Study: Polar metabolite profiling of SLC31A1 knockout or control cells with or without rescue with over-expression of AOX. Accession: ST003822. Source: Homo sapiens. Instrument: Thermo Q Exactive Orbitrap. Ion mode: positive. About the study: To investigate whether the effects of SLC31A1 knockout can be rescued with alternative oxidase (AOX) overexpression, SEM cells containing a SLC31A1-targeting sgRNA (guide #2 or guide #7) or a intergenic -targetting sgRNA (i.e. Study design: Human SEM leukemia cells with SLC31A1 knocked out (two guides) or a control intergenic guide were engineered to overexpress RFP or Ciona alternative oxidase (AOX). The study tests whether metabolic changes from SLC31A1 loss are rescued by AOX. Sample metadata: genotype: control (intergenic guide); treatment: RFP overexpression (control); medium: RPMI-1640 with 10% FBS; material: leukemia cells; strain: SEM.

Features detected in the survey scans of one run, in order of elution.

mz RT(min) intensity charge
339.102 13.38 5.4e4 -
382.013 13.38 3.9e4 -
129.018 13.38 3.1e4 -
152.034 13.38 2.7e4 -
112.095 13.38 2.7e4 -
464.003 13.38 2.5e4 -
426.050 13.38 2.3e4 -
388.021 13.41 3.8e4 -
365.008 13.41 2.6e4 -
403.048 13.41 2.2e4 -
456.097 13.43 8.5e4 -
481.081 13.43 8.2e4 -
438.086 13.43 2.5e4 -
127.050 13.43 2.4e4 -
400.070 13.43 2.4e4 -
443.042 13.46 2.4e4 -
246.181 13.48 9.3e4 -
420.085 13.48 2.2e4 -
84.081 13.54 3.6e4 -
90.094 13.59 4.2e4 -
137.116 13.59 4.0e4 -
371.059 13.59 2.3e4 -
154.124 13.61 9.5e4 -
136.100 13.61 4.0e4 -
628.131 13.61 2.7e4 -
412.071 13.66 5.2e4 -
131.090 13.66 4.3e4 -
779.329 13.66 2.7e4 -
154.130 13.66 2.3e4 -
417.027 13.66 2.2e4 -
199.091 13.69 4.1e4 -
142.086 13.69 2.6e4 -
191.077 13.69 2.4e4 -
366.065 13.72 3.2e5 1
371.021 13.72 1.7e5 1
714.972 13.72 3.0e4 -
993.501 13.72 2.8e4 -
145.170 13.72 2.3e4 -
349.039 13.74 7.7e4 -
714.554 13.74 4.5e4 -
386.995 13.74 3.8e4 -
394.096 13.74 2.6e4 -
331.029 13.74 2.5e4 -
857.362 13.77 3.1e4 -
393.003 13.79 5.3e4 -
432.097 13.79 2.5e4 -
419.042 13.79 2.4e4 -
714.888 13.85 4.7e4 -
396.075 13.85 3.2e4 -
281.029 13.87 4.0e4 -
560.106 13.90 6.8e4 1
136.076 13.90 2.5e4 -
174.998 13.90 2.2e4 -
175.109 13.92 1.7e5 -
70.065 13.92 1.3e5 -
343.026 13.92 8.4e4 -
401.031 13.92 5.7e4 -
321.044 13.92 4.9e4 -
779.785 13.92 3.3e4 -
565.061 13.92 2.9e4 -
80.049 13.92 2.7e4 -
270.148 13.92 2.2e4 -
714.638 13.95 5.8e4 -
185.118 13.95 5.8e4 -
367.093 13.95 5.4e4 -
714.722 13.95 5.3e4 -
779.695 13.95 4.6e4 -
465.085 13.95 2.7e4 -
779.421 13.97 6.4e4 -
116.071 14.00 1.3e5 -
175.107 14.00 1.1e5 -
627.116 14.00 5.4e4 -
714.470 14.00 3.9e4 2
175.095 14.00 3.0e4 -
245.194 14.00 2.7e4 -
159.113 14.03 3.0e4 -
87.079 14.03 2.9e4 -
118.123 14.03 2.3e4 -
180.074 14.03 2.3e4 -
111.092 14.05 3.5e5 -
238.115 14.05 6.2e4 -
157.108 14.05 6.2e4 -
213.075 14.05 4.3e4 -
484.092 14.05 3.2e4 -
114.055 14.05 3.1e4 -
371.211 14.05 2.7e4 -
175.101 14.05 2.6e4 -
119.090 14.05 2.5e4 -
207.017 14.05 2.5e4 -
199.169 14.05 2.5e4 -
175.111 14.08 3.1e5 -
175.125 14.08 1.8e5 -
184.130 14.08 1.5e5 -
175.057 14.08 1.1e5 -
75.075 14.08 5.0e4 -
229.091 14.08 4.8e4 -
237.081 14.08 3.8e4 -
152.071 14.08 3.6e4 -
198.149 14.08 3.5e4 -
235.056 14.08 3.4e4 -
